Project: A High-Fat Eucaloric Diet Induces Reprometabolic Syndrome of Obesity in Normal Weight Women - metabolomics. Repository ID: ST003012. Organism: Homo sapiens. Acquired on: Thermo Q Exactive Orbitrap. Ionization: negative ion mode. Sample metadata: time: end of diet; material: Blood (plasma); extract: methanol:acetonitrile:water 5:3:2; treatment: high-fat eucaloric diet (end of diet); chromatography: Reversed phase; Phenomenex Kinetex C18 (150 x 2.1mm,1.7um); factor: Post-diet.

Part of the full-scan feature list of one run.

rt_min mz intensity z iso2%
0.55 176.935 2.3e5 - -
0.55 268.871 1.6e5 - -
0.55 140.045 1.5e5 - -
0.55 196.894 1.1e5 - -
0.55 172.829 1.1e5 - -
0.55 166.061 8.0e4 - -
0.55 446.976 2.1e5 - -
0.55 152.046 1.8e5 - -
0.55 98.972 1.3e5 - -
0.55 159.844 1.1e5 - -
0.55 539.949 1.0e5 - -
0.55 710.010 1.0e5 - -
0.55 762.949 1.0e5 - -
0.55 156.983 9.8e4 - -
0.55 164.046 8.4e4 - -
0.55 171.040 7.2e4 - -
0.55 156.040 6.9e4 - -
0.55 413.981 4.5e4 - -
0.56 342.987 3.3e5 - -
0.56 174.946 2.3e5 - -
0.56 274.105 2.1e5 - -
0.56 724.975 2.0e5 - -
0.56 256.016 1.9e5 - -
0.56 164.835 1.8e5 - -
0.56 227.984 1.7e5 - -
0.56 688.997 1.5e5 - -
0.56 395.967 1.2e5 - -
0.56 375.985 1.2e5 - -
0.56 124.990 1.1e5 - -
0.56 172.027 1.1e5 - -
0.56 786.974 1.0e5 - -
0.56 760.951 1.0e5 - -
0.56 357.994 9.5e4 - -
0.56 420.482 8.7e4 - -
0.56 174.051 8.6e4 - -
0.56 154.918 7.0e4 - -
0.56 355.985 3.6e5 - -
0.56 300.005 3.2e5 - -
0.56 340.001 3.1e5 - -
0.56 441.972 1.5e5 - -
0.56 358.979 1.5e5 - -
0.56 200.973 1.3e5 - -
0.56 382.486 1.3e5 - -
0.56 436.488 1.3e5 - -
0.56 437.487 1.3e5 - -
0.56 384.484 1.2e5 - -
0.56 517.990 1.2e5 - -
0.56 161.841 1.1e5 - -
0.56 161.011 1.1e5 - -
0.56 434.972 1.1e5 - -
0.56 417.946 1.0e5 - -
0.56 110.916 8.8e4 - -
0.56 168.041 5.7e4 - -
0.57 354.986 3.7e5 - -
0.57 106.921 2.8e5 - -
0.57 409.986 2.7e5 1 53
0.57 108.918 2.6e5 - -
0.57 331.481 2.6e5 - -
0.57 178.858 2.5e5 - -
0.57 407.990 2.3e5 - -
0.57 357.982 2.3e5 - -
0.57 460.993 2.2e5 - -
0.57 305.977 2.2e5 - -
0.57 368.985 2.1e5 - -
0.57 327.486 2.0e5 - -
0.57 91.965 2.0e5 - -
0.57 185.950 1.9e5 - -
0.57 415.948 1.8e5 - -
0.57 515.993 1.8e5 - -
0.57 432.976 1.7e5 - -
0.57 408.987 1.7e5 - -
0.57 383.485 1.7e5 - -
0.57 150.888 1.5e5 - -
0.57 461.992 1.5e5 - -
0.57 252.974 1.4e5 - -
0.57 489.491 1.3e5 - -
0.57 201.802 1.2e5 - -
0.57 126.030 1.2e5 - -
0.57 353.986 1.2e5 - -
0.57 466.984 1.1e5 - -
0.57 491.488 1.1e5 - -
0.57 302.981 1.1e5 - -
0.57 422.480 9.8e4 - -
0.57 123.019 9.4e4 - -
0.57 370.980 9.2e4 - -
0.57 435.490 9.1e4 - -
0.57 332.480 8.9e4 - -
0.57 458.996 8.4e4 - -
0.57 245.043 8.1e4 - -
0.57 234.803 7.8e4 - -
0.57 178.949 7.3e4 - -
0.57 190.038 7.1e4 - -
0.57 726.972 6.8e4 - -
0.57 179.856 6.6e4 - -
0.57 199.037 6.4e4 - -
0.57 519.988 6.2e4 - -
0.57 184.942 5.7e4 - -
0.57 299.986 3.7e5 - -
0.57 180.859 3.6e5 - -
0.57 290.994 3.2e5 - -
0.57 177.859 2.9e5 - -
0.57 174.860 2.6e5 - -
0.57 147.029 2.3e5 - -
0.57 74.939 2.2e5 - -
0.57 176.858 1.8e5 - -
0.57 490.490 1.5e5 - -
0.57 208.934 1.4e5 - -
0.57 190.892 1.3e5 - -
0.57 179.860 1.3e5 - -
0.57 421.481 1.3e5 - -
0.57 193.035 1.3e5 - -
0.57 209.030 1.2e5 - -
0.57 230.801 1.0e5 - -
0.57 447.983 1.0e5 - -
0.57 146.966 8.6e4 - -
0.57 485.979 8.5e4 - -
0.57 180.855 8.2e4 - -
0.57 192.889 7.9e4 - -
0.57 194.853 7.3e4 - -
0.57 210.931 6.8e4 - -
0.57 330.016 5.4e4 - -
0.58 162.842 3.8e5 - -
0.58 164.839 3.4e5 - -
0.58 160.061 2.3e5 - -
0.58 182.031 2.1e5 - -
0.58 151.873 2.0e5 - -
0.58 346.056 1.6e5 - -
0.58 189.040 1.2e5 - -
0.58 167.996 1.1e5 - -
0.58 116.003 9.2e4 - -
0.58 190.855 7.6e4 - -
0.58 213.880 7.6e4 - -
0.58 236.799 7.6e4 - -
0.58 204.070 7.5e4 - -
0.58 224.007 7.2e4 - -
0.58 119.024 7.0e4 - -
0.58 184.858 5.2e4 - -
0.58 154.868 3.8e5 - -
0.58 157.862 3.7e5 - -
0.58 156.865 2.6e5 - -
0.58 130.050 2.1e5 - -
0.58 156.924 1.8e5 - -
0.58 176.836 1.7e5 - -
0.58 132.885 1.6e5 - -
0.58 200.931 1.5e5 - -
0.58 286.026 1.5e5 - -
0.58 100.932 1.2e5 - -
0.58 198.934 1.1e5 - -
0.58 140.009 6.4e4 - -
0.58 212.887 6.2e4 - -
0.58 306.938 5.9e4 - -
0.58 231.803 5.7e4 - -
0.59 439.928 3.3e5 - -
0.59 111.019 2.9e5 - -
0.59 296.038 2.6e5 - -
0.59 112.998 2.6e5 - -
0.59 96.921 2.1e5 - -
0.59 124.014 2.0e5 - -
0.59 129.029 1.7e5 - -
0.59 463.954 1.6e5 - -
0.59 144.922 1.4e5 - -
0.59 403.951 1.4e5 - -
0.59 710.980 9.8e4 - -
0.59 139.025 9.5e4 - -
0.59 112.014 9.4e4 - -
0.59 163.839 9.4e4 - -
0.59 369.983 9.2e4 - -
0.59 96.019 9.0e4 - -
0.59 441.925 8.9e4 - -
0.59 165.837 8.1e4 - -
0.59 212.849 8.0e4 - -
0.59 725.978 7.0e4 - -
0.59 158.938 6.5e4 - -
0.59 140.011 6.5e4 - -
0.59 293.992 6.4e4 - -
0.59 150.030 5.5e4 - -
0.59 138.066 5.2e4 - -
0.59 84.019 4.9e4 - -
0.60 185.056 3.5e5 - -
0.60 84.008 3.5e5 - -
0.60 69.008 3.4e5 - -
0.60 169.863 3.2e5 - -
0.60 76.987 3.1e5 - -
0.60 99.019 3.1e5 - -
0.60 226.976 3.1e5 - -
0.60 98.965 3.0e5 - -
0.60 122.035 2.9e5 - -
0.60 107.024 2.8e5 - -
0.60 125.034 2.7e5 - -
0.60 118.898 2.4e5 - -
0.60 141.066 2.3e5 - -
0.60 152.886 2.1e5 - -
0.60 195.050 2.1e5 - -
0.60 264.998 2.0e5 - -
0.60 289.995 2.0e5 - -
0.60 114.018 1.8e5 - -
0.60 141.016 1.7e5 - -
0.60 173.962 1.7e5 - -
0.60 108.019 1.7e5 - -
0.60 172.946 1.6e5 - -
